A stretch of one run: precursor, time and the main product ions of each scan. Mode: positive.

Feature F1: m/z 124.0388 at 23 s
peaks <- data.frame(mz = c(84.9598, 124.0394),
  ab = c(49, 999))

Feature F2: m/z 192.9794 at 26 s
peaks <- data.frame(mz = c(123.0051, 131.0740, 148.9891, 149.9612, 150.9662, 151.9608, 164.9829, 168.9782, 171.9891, 173.9986, 174.9755, 177.0152, 189.9992, 192.9775),
  ab = c(89, 114, 185, 150, 121, 96, 328, 93, 93, 103, 121, 107, 89, 999))

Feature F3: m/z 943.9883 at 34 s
peaks <- data.frame(mz = c(115.0356, 210.9013, 304.2399, 377.2825, 406.7490, 529.7911, 533.9572, 565.2170, 577.1652, 691.0375, 695.5211, 840.4500, 861.0609, 943.9892),
  ab = c(105, 76, 156, 98, 87, 72, 83, 98, 80, 109, 94, 105, 109, 999))

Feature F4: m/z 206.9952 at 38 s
peaks <- data.frame(mz = c(96.9896, 116.9657, 116.9866, 123.9515, 132.9575, 143.9897, 144.9571, 145.0110, 149.9717, 162.9709, 164.9844, 184.9828, 189.9707, 206.9960),
  ab = c(128, 102, 133, 102, 243, 128, 106, 106, 124, 106, 146, 199, 146, 999))

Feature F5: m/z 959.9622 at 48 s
peaks <- data.frame(mz = c(247.1331, 347.2382, 416.2970, 495.8358, 564.6081, 613.5610, 663.7327, 678.9758, 690.1434, 708.9529, 729.1378, 745.9716, 956.6536, 959.9629),
  ab = c(100, 128, 164, 119, 100, 100, 96, 96, 100, 119, 119, 96, 155, 999))

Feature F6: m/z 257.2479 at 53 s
peaks <- data.frame(mz = c(114.9493, 132.9556, 142.9561, 150.9669, 155.9750, 166.9799, 173.9866, 174.9872, 215.9946, 222.1111, 223.0568, 234.9886, 235.9521, 257.2482),
  ab = c(124, 356, 185, 167, 632, 98, 999, 138, 131, 113, 109, 124, 105, 261))

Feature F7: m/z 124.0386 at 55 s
peaks <- data.frame(mz = c(119.0434, 124.0407),
  ab = c(98, 999))

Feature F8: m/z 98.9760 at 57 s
peaks <- data.frame(mz = c(98.5092, 98.9757),
  ab = c(93, 999))

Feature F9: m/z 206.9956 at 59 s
peaks <- data.frame(mz = c(114.9485, 130.9991, 132.9568, 136.9542, 149.0583, 158.9743, 159.9685, 160.9557, 162.9709, 164.9844, 165.9883, 186.0366, 197.9281, 206.9936),
  ab = c(75, 118, 107, 86, 89, 218, 86, 118, 89, 146, 107, 114, 89, 999))

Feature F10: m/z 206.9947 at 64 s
peaks <- data.frame(mz = c(115.0319, 132.9585, 142.9565, 149.0623, 150.9730, 162.9877, 164.0019, 164.9791, 165.0518, 175.9880, 176.9809, 183.0646, 193.9863, 206.9948),
  ab = c(67, 154, 72, 103, 116, 98, 72, 136, 74, 69, 164, 95, 67, 999))

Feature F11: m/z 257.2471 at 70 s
peaks <- data.frame(mz = c(132.9566, 135.1191, 150.9655, 155.9754, 158.9934, 163.1509, 172.9936, 173.9833, 191.9982, 195.0170, 200.1341, 215.9948, 227.0992, 257.2480),
  ab = c(557, 179, 189, 840, 164, 129, 154, 999, 214, 239, 139, 278, 169, 323))

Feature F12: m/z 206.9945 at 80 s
peaks <- data.frame(mz = c(116.9637, 131.0024, 132.9584, 135.9642, 145.9675, 149.0089, 150.9670, 164.9829, 166.9653, 174.9715, 176.9822, 187.9756, 190.9819, 206.9913),
  ab = c(100, 90, 186, 104, 129, 93, 122, 136, 115, 107, 150, 118, 100, 999))

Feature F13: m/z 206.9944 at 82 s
peaks <- data.frame(mz = c(129.0555, 132.9595, 142.9530, 143.9946, 144.9861, 149.9771, 158.9677, 164.9838, 176.9522, 178.9562, 182.9783, 183.0245, 191.0289, 206.9945),
  ab = c(141, 173, 166, 90, 108, 87, 105, 285, 112, 83, 101, 162, 101, 999))

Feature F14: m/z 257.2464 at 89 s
peaks <- data.frame(mz = c(117.0270, 132.9581, 150.9668, 155.9740, 173.9588, 173.9830, 177.0033, 200.8548, 209.9745, 214.9822, 215.9939, 216.0980, 245.0109, 257.2457),
  ab = c(122, 224, 296, 476, 112, 999, 116, 116, 173, 258, 197, 146, 109, 557))

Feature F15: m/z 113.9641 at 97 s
peaks <- data.frame(mz = c(90.0000, 90.9511, 97.9541, 97.9917, 108.9618, 113.9646),
  ab = c(75, 157, 27, 52, 75, 999))

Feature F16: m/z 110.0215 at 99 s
peaks <- data.frame(mz = c(86.0037, 87.0051, 88.0045, 98.9749, 99.0136, 100.9398),
  ab = c(192, 999, 147, 147, 455, 135))

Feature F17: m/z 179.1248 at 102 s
peaks <- data.frame(mz = c(87.0459, 91.0577, 95.9745, 98.9755, 112.0325, 119.0193, 119.0497, 120.0528, 126.9482, 134.9964, 136.9489, 137.9798, 164.9657, 179.1252),
  ab = c(109, 98, 72, 72, 113, 57, 999, 87, 87, 94, 53, 117, 68, 339))

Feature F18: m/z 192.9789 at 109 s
peaks <- data.frame(mz = c(83.0881, 132.9595, 134.9775, 135.0441, 144.9566, 148.9875, 149.0132, 164.0256, 164.9884, 171.9901, 174.9628, 177.0062, 183.1175, 192.9770),
  ab = c(224, 235, 235, 240, 180, 240, 213, 262, 437, 196, 175, 186, 327, 999))

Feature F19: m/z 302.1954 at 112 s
peaks <- data.frame(mz = c(102.0890, 123.1188, 128.1073, 134.9844, 165.1007, 175.1525, 177.1677, 231.9336, 241.0005, 257.9291, 261.0499, 277.1623, 291.0188, 302.1946),
  ab = c(373, 311, 105, 93, 152, 101, 159, 117, 109, 124, 101, 97, 105, 999))

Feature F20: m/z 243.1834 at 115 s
peaks <- data.frame(mz = c(85.0717, 102.0924, 105.0338, 123.1141, 145.0444, 158.9803, 167.9754, 179.9995, 197.1235, 202.1009, 215.1524, 229.9632, 231.1412, 243.1814),
  ab = c(184, 519, 150, 130, 201, 163, 159, 117, 142, 276, 226, 117, 163, 999))

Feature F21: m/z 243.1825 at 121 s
peaks <- data.frame(mz = c(81.0725, 85.1045, 102.0894, 123.1177, 124.1279, 143.8805, 149.0057, 164.9799, 167.0168, 177.9489, 195.9740, 200.9669, 221.0544, 243.1835),
  ab = c(45, 53, 110, 178, 58, 81, 43, 46, 40, 89, 46, 64, 46, 999))

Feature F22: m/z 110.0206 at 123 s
peaks <- data.frame(mz = c(77.0258, 86.0060, 87.0041, 96.0110, 98.0155, 98.9768, 99.0172, 99.9448, 108.0183, 110.0212),
  ab = c(181, 406, 999, 378, 147, 130, 508, 124, 220, 175))

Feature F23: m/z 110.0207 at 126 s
peaks <- data.frame(mz = c(77.9995, 87.0053, 88.0058, 96.0103, 99.0136),
  ab = c(114, 908, 182, 999, 159))

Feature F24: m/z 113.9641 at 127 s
peaks <- data.frame(mz = c(90.9482, 100.9378, 113.9638),
  ab = c(38, 70, 999))

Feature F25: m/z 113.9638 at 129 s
peaks <- data.frame(mz = c(90.9478, 113.9642),
  ab = c(369, 999))

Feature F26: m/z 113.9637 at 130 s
peaks <- data.frame(mz = c(89.9689, 90.9489, 97.9892, 100.9496, 101.9430, 113.9631),
  ab = c(76, 135, 79, 115, 79, 999))

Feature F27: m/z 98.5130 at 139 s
peaks <- data.frame(mz = c(86.9799, 87.0050, 96.0094),
  ab = c(55, 999, 648))

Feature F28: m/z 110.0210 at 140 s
peaks <- data.frame(mz = c(77.9985, 87.0041, 87.1029, 88.0245, 96.0109, 99.0157, 99.9482, 105.0138, 108.0197),
  ab = c(162, 999, 103, 77, 657, 166, 243, 117, 144))

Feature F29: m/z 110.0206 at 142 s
peaks <- data.frame(mz = c(78.0004, 82.9960, 87.0054, 96.0115, 98.0158, 99.0113),
  ab = c(368, 79, 999, 451, 94, 115))

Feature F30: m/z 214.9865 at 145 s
peaks <- data.frame(mz = c(114.9495, 131.9271, 132.9565, 133.9587, 150.9683, 172.9531, 173.9633, 173.9817, 191.9718, 193.0362, 193.1327, 204.1293, 209.9660, 213.1483),
  ab = c(192, 399, 314, 216, 689, 192, 305, 610, 999, 192, 192, 230, 216, 197))

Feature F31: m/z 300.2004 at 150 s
peaks <- data.frame(mz = c(85.0688, 123.1163, 124.1199, 145.0510, 159.0644, 169.0970, 193.1381, 202.1079, 216.0361, 216.1240, 245.1518, 250.1545, 285.2867, 300.1979),
  ab = c(71, 174, 64, 102, 88, 86, 420, 91, 64, 177, 115, 251, 72, 999))

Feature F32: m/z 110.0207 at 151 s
peaks <- data.frame(mz = c(77.9995, 86.0054, 87.0040, 96.0113, 99.0144, 104.8467),
  ab = c(184, 173, 720, 999, 502, 61))

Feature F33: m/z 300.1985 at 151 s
peaks <- data.frame(mz = c(83.0578, 143.0965, 145.0569, 193.1355, 202.1077, 205.9835, 216.1206, 217.0317, 246.0113, 246.1489, 248.2473, 250.1460, 285.2788, 300.2004),
  ab = c(77, 73, 83, 229, 127, 71, 194, 73, 69, 61, 63, 77, 79, 999))

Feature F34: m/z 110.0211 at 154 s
peaks <- data.frame(mz = c(77.9978, 86.0086, 87.0054, 90.0123, 96.0099, 98.0169, 99.0153, 99.9506, 105.0131, 105.8715),
  ab = c(129, 133, 999, 153, 384, 212, 208, 82, 121, 94))

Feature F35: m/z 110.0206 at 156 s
peaks <- data.frame(mz = c(87.0053, 87.0892, 96.0118, 98.0097, 99.0130, 105.0174),
  ab = c(999, 107, 431, 117, 262, 155))

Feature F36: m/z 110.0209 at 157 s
peaks <- data.frame(mz = c(82.9979, 87.0028, 88.0049, 90.9445, 95.0126, 96.0091, 99.0150, 100.0251),
  ab = c(273, 948, 230, 179, 196, 999, 470, 256))

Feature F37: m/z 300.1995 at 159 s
peaks <- data.frame(mz = c(85.1013, 102.0901, 115.0396, 123.1165, 130.9997, 147.0345, 178.1105, 191.1269, 193.1436, 193.9829, 202.1083, 205.0063, 270.0833, 275.9287),
  ab = c(127, 453, 131, 173, 169, 173, 127, 146, 999, 127, 288, 184, 131, 142))

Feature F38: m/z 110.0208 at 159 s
peaks <- data.frame(mz = c(86.0051, 87.0056, 91.9474, 95.0115, 96.0103, 97.0094, 97.8533, 98.0145, 98.9356, 99.0153, 99.1246, 99.9483, 110.0220),
  ab = c(82, 999, 70, 92, 296, 101, 49, 177, 43, 394, 73, 73, 162))

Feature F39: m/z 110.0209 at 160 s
peaks <- data.frame(mz = c(77.9999, 87.0051, 93.0212, 96.0023, 99.0142, 99.9501, 100.9875, 106.0156, 107.0411, 108.0188),
  ab = c(75, 999, 158, 110, 354, 51, 67, 59, 110, 62))

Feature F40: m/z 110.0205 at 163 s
peaks <- data.frame(mz = c(77.9991, 81.9987, 85.9272, 86.0069, 86.0260, 87.0057, 96.0107, 97.0314, 99.0109, 106.0169, 106.8515),
  ab = c(110, 80, 50, 93, 116, 999, 425, 153, 73, 113, 46))

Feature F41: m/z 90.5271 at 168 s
peaks <- data.frame(mz = c(87.0052, 87.5071, 88.0257, 88.5195),
  ab = c(999, 227, 152, 223))

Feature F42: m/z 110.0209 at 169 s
peaks <- data.frame(mz = c(87.0052, 90.9477, 96.0096, 99.0155, 99.0678, 99.9434, 100.9457, 108.0204, 110.0185),
  ab = c(763, 169, 999, 466, 189, 108, 122, 493, 216))

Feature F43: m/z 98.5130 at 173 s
peaks <- data.frame(mz = c(81.0336, 87.0057, 95.0129, 95.0928, 96.0094),
  ab = c(155, 999, 155, 122, 400))

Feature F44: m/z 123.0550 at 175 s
peaks <- data.frame(mz = c(113.9619, 123.0550),
  ab = c(229, 999))

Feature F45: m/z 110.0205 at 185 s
peaks <- data.frame(mz = c(87.0043, 96.0102, 96.9906, 99.0142, 99.9502),
  ab = c(999, 727, 145, 335, 89))

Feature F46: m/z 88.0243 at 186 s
peaks <- data.frame(mz = c(77.5048, 77.9996),
  ab = c(633, 999))

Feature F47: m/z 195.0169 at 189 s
peaks <- data.frame(mz = c(129.9933, 130.9984, 135.0464, 137.0125, 142.9559, 148.0393, 150.9700, 155.9744, 167.0246, 170.9997, 173.9860, 174.0370, 184.1290, 193.1410),
  ab = c(232, 303, 999, 312, 241, 348, 366, 232, 250, 330, 393, 268, 259, 285))

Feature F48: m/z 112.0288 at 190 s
peaks <- data.frame(mz = c(79.0161, 88.0227, 89.0042, 90.0205, 93.0187, 97.0095, 99.0210, 109.0399, 112.0292),
  ab = c(121, 287, 111, 232, 173, 200, 456, 100, 999))

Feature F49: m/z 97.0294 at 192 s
peaks <- data.frame(mz = c(86.0077, 87.0050, 90.9457, 93.0214),
  ab = c(999, 594, 324, 648))

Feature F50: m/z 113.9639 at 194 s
peaks <- data.frame(mz = c(90.9527, 100.9433, 113.9627),
  ab = c(151, 85, 999))

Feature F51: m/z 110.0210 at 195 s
peaks <- data.frame(mz = c(77.9983, 86.0089, 87.0053, 90.9458, 96.0094, 99.0111, 103.0251),
  ab = c(259, 129, 999, 100, 740, 435, 153))

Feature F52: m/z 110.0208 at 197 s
peaks <- data.frame(mz = c(87.0055, 90.9024, 90.9476, 94.9992, 95.0110, 96.0102, 97.0112, 97.9951, 99.0139, 108.0206, 110.0209),
  ab = c(999, 100, 169, 150, 146, 799, 210, 146, 173, 137, 141))

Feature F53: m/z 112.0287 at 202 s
peaks <- data.frame(mz = c(88.0226, 90.9535, 91.0248, 93.0231, 97.0096, 97.0298, 97.9773, 98.0174, 99.0231, 100.0129, 106.0173, 107.0246, 109.0154, 112.0296),
  ab = c(90, 88, 68, 248, 110, 80, 45, 65, 188, 148, 95, 90, 73, 999))

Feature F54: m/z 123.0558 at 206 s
peaks <- data.frame(mz = c(80.0501, 97.0269, 109.9408, 119.0275, 123.0590),
  ab = c(217, 337, 289, 361, 999))

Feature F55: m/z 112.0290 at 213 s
peaks <- data.frame(mz = c(84.0148, 88.0049, 90.0142, 90.0769, 93.0207, 97.0086, 98.0208, 99.0210, 102.0201, 107.0180, 109.0226, 112.0280),
  ab = c(206, 90, 163, 107, 586, 170, 113, 293, 93, 130, 80, 999))

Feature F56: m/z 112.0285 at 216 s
peaks <- data.frame(mz = c(84.0159, 89.0154, 89.9518, 90.9479, 93.0190, 97.0172, 99.0189, 100.0101, 100.0323, 100.9874, 108.0152, 110.0163, 112.0288),
  ab = c(182, 88, 37, 42, 293, 69, 275, 95, 60, 48, 62, 48, 999))

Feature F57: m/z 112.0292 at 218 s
peaks <- data.frame(mz = c(75.0113, 84.0162, 89.0142, 93.0213, 97.0113, 99.0205, 100.0177, 112.0292),
  ab = c(192, 316, 130, 741, 110, 86, 93, 999))

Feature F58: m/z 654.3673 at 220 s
peaks <- data.frame(mz = c(86.0983, 136.0770, 157.1324, 173.1273, 185.0976, 185.1303, 201.1246, 390.2065, 397.2402, 404.6846, 413.2443, 461.8798, 540.2782, 654.3660),
  ab = c(122, 79, 150, 73, 74, 120, 150, 64, 68, 76, 66, 71, 99, 999))

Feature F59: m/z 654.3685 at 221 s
peaks <- data.frame(mz = c(86.0960, 157.1315, 197.1301, 339.0310, 365.2487, 382.8461, 431.0826, 455.0278, 466.5539, 540.2863, 578.2488, 650.9327, 652.3656, 654.3652),
  ab = c(96, 125, 99, 93, 130, 108, 105, 96, 99, 181, 110, 119, 99, 999))

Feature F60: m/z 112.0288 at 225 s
peaks <- data.frame(mz = c(84.0188, 88.0119, 90.9473, 93.0222, 93.9551, 97.0088, 100.1202, 100.9408, 103.0221, 106.0165, 106.0305, 109.0277, 110.0280, 112.0291),
  ab = c(31, 74, 113, 246, 40, 71, 88, 71, 40, 91, 79, 85, 65, 999))

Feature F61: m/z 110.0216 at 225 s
peaks <- data.frame(mz = c(86.0082, 87.0050, 96.0102, 99.0151, 108.0189),
  ab = c(470, 999, 555, 555, 213))

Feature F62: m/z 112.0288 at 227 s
peaks <- data.frame(mz = c(79.0206, 84.0172, 88.0067, 90.9494, 93.0213, 97.0099, 99.0223, 100.0163, 102.0242, 103.0135, 107.0183, 110.0192, 110.0298, 112.0304),
  ab = c(79, 244, 68, 68, 221, 74, 420, 71, 105, 91, 60, 48, 85, 999))

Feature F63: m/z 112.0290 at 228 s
peaks <- data.frame(mz = c(84.0157, 88.0079, 88.0240, 90.9473, 93.0217, 97.0135, 99.0201, 99.9460, 100.0136, 110.0202, 112.0282),
  ab = c(202, 83, 67, 49, 171, 114, 184, 73, 86, 62, 999))

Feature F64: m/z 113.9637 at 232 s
peaks <- data.frame(mz = c(90.9508, 95.0187, 97.0274, 99.0235, 100.9452, 111.9709, 113.9635),
  ab = c(155, 110, 187, 228, 110, 155, 999))

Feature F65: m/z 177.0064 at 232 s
peaks <- data.frame(mz = c(109.1034, 112.9944, 119.0477, 143.8588, 149.0161, 151.0074, 155.0278, 158.9715, 161.0942, 163.9935, 167.0229, 174.1083, 177.0051),
  ab = c(177, 177, 187, 114, 999, 406, 333, 208, 187, 333, 260, 437, 593))

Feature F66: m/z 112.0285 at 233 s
peaks <- data.frame(mz = c(88.9670, 90.0173, 93.0220, 98.0080, 99.0084, 99.0194, 100.0132, 102.0222, 106.0163, 107.0279, 112.0284),
  ab = c(36, 55, 188, 44, 57, 65, 67, 81, 65, 51, 999))

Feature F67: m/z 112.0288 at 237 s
peaks <- data.frame(mz = c(75.0099, 84.0170, 88.0303, 93.0208, 94.9107, 97.0129, 99.0221, 100.0150, 100.0363, 106.0153, 107.0133, 109.0187, 109.1353, 112.0290),
  ab = c(189, 262, 81, 451, 113, 286, 161, 113, 137, 169, 121, 109, 161, 999))

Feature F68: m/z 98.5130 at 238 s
peaks <- data.frame(mz = c(87.0054, 96.0084),
  ab = c(999, 528))

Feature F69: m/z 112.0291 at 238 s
peaks <- data.frame(mz = c(89.0007, 90.9483, 91.0287, 93.0212, 97.0123, 98.9882, 99.0201, 100.0155, 106.0151, 109.0206, 112.0287),
  ab = c(80, 51, 71, 420, 86, 74, 208, 51, 185, 83, 999))

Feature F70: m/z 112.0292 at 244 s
peaks <- data.frame(mz = c(75.0432, 80.0087, 84.0166, 88.0086, 88.0247, 93.0201, 97.0291, 99.0214, 100.0135, 103.0277, 109.0196, 110.0127, 112.0287),
  ab = c(117, 193, 214, 141, 169, 483, 113, 334, 105, 125, 101, 109, 999))

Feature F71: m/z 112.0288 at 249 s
peaks <- data.frame(mz = c(75.0448, 84.0137, 87.0113, 88.0053, 90.0184, 90.9496, 93.0216, 97.0247, 98.0213, 99.0214, 100.0156, 106.0156, 109.0360, 112.0272),
  ab = c(32, 201, 62, 60, 51, 28, 337, 66, 218, 472, 83, 81, 90, 999))

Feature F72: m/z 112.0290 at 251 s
peaks <- data.frame(mz = c(79.0189, 80.0079, 89.0145, 90.9479, 93.0011, 93.0213, 94.9821, 98.0227, 99.0210, 103.0258, 106.0162, 107.0187, 109.0344, 112.0302),
  ab = c(359, 108, 104, 97, 122, 616, 104, 94, 146, 167, 97, 125, 90, 999))

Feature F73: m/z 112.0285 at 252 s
peaks <- data.frame(mz = c(79.0185, 82.9792, 84.0167, 93.0207, 97.0091, 98.0188, 99.0067, 99.0227, 109.9805, 112.0279),
  ab = c(93, 45, 178, 275, 68, 93, 70, 230, 85, 999))

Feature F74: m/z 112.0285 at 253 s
peaks <- data.frame(mz = c(75.0127, 79.0187, 84.0157, 88.0218, 90.0427, 93.0224, 97.0290, 99.0226, 101.9935, 106.9644, 112.0291),
  ab = c(71, 65, 22, 85, 105, 99, 73, 51, 45, 59, 999))

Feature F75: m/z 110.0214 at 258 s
peaks <- data.frame(mz = c(78.0010, 87.0066, 90.0305, 93.0128, 96.0125, 100.0333, 105.0150),
  ab = c(209, 999, 114, 133, 290, 162, 124))

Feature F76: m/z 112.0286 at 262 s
peaks <- data.frame(mz = c(75.0094, 88.0259, 89.0035, 90.0164, 90.9464, 93.0211, 95.0497, 95.9979, 98.0064, 98.0306, 99.0205, 107.0238, 109.0101, 112.0286),
  ab = c(92, 117, 95, 148, 113, 282, 92, 120, 180, 99, 184, 99, 106, 999))

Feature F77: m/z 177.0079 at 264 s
peaks <- data.frame(mz = c(80.0514, 91.0572, 119.0526, 130.9996, 149.0142, 158.9551, 177.0101),
  ab = c(290, 282, 128, 401, 999, 94, 452))

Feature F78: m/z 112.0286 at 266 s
peaks <- data.frame(mz = c(79.0188, 81.0124, 88.0264, 93.0183, 97.0111, 98.0177, 99.0206, 106.0284, 112.0307),
  ab = c(78, 89, 136, 72, 147, 83, 142, 100, 999))

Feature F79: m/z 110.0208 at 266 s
peaks <- data.frame(mz = c(84.0165, 87.0052, 96.0125, 99.9510),
  ab = c(127, 999, 327, 161))

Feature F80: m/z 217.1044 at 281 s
peaks <- data.frame(mz = c(100.9893, 129.9927, 131.0031, 150.9640, 167.0183, 170.0550, 174.9792, 175.1334, 176.7858, 184.9862, 193.1386, 202.1457, 213.9246, 217.1075),
  ab = c(97, 106, 141, 115, 115, 115, 128, 93, 141, 93, 141, 230, 141, 999))

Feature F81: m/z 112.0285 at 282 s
peaks <- data.frame(mz = c(80.9882, 84.0163, 90.0182, 90.9474, 93.0216, 97.9951, 99.0217, 106.0285, 109.0204, 112.0289),
  ab = c(55, 143, 47, 47, 139, 49, 114, 130, 75, 999))

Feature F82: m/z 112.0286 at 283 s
peaks <- data.frame(mz = c(75.0109, 81.9598, 84.0168, 88.0201, 88.9516, 93.0210, 97.0273, 98.0088, 99.0229, 112.0304),
  ab = c(46, 62, 88, 64, 76, 343, 54, 44, 62, 999))

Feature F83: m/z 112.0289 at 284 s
peaks <- data.frame(mz = c(79.9971, 84.0156, 88.0280, 90.0196, 90.9504, 93.0216, 94.8563, 97.0229, 106.0176, 109.0291, 110.0181, 112.0288),
  ab = c(102, 153, 82, 292, 58, 333, 41, 68, 170, 109, 133, 999))

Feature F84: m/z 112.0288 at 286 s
peaks <- data.frame(mz = c(79.0210, 81.9630, 84.0172, 88.0196, 93.0215, 97.0115, 98.0025, 98.0211, 99.0205, 106.0348, 107.0212, 109.0243, 112.0287),
  ab = c(51, 65, 87, 69, 182, 117, 34, 57, 200, 91, 93, 135, 999))

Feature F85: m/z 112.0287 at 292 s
peaks <- data.frame(mz = c(75.0459, 84.0125, 96.0456, 97.0108, 97.0295, 98.0105, 99.0213, 100.0180, 101.0154, 102.0117, 112.0297),
  ab = c(65, 63, 58, 81, 93, 70, 438, 96, 103, 78, 999))

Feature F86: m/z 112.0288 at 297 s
peaks <- data.frame(mz = c(84.0144, 88.0039, 90.0150, 93.0213, 98.0179, 108.9562, 112.0293),
  ab = c(82, 74, 66, 265, 101, 48, 999))

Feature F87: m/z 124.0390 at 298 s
peaks <- data.frame(mz = c(123.0536, 123.0808, 123.9697, 124.0105, 124.0394, 124.0896),
  ab = c(145, 29, 20, 27, 999, 136))

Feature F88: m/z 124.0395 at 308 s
peaks <- data.frame(mz = c(121.0268, 124.0392),
  ab = c(27, 999))

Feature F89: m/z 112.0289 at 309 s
peaks <- data.frame(mz = c(75.0106, 89.0188, 93.0235, 97.0263, 98.0061, 98.0704, 99.0192, 108.9546, 109.0211, 112.0281),
  ab = c(115, 147, 80, 129, 196, 38, 224, 87, 129, 999))

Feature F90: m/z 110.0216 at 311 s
peaks <- data.frame(mz = c(82.9987, 87.0055, 93.0220, 96.0110, 99.0166),
  ab = c(515, 999, 525, 639, 371))

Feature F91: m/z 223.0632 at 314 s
peaks <- data.frame(mz = c(95.0854, 118.0415, 118.9956, 140.0029, 157.9880, 177.0061, 180.0015, 184.9467, 191.0049, 191.9597, 200.9483, 209.0381, 210.0101, 223.0627),
  ab = c(95, 112, 180, 90, 129, 95, 112, 152, 157, 157, 135, 95, 123, 999))

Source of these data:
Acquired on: maXis
This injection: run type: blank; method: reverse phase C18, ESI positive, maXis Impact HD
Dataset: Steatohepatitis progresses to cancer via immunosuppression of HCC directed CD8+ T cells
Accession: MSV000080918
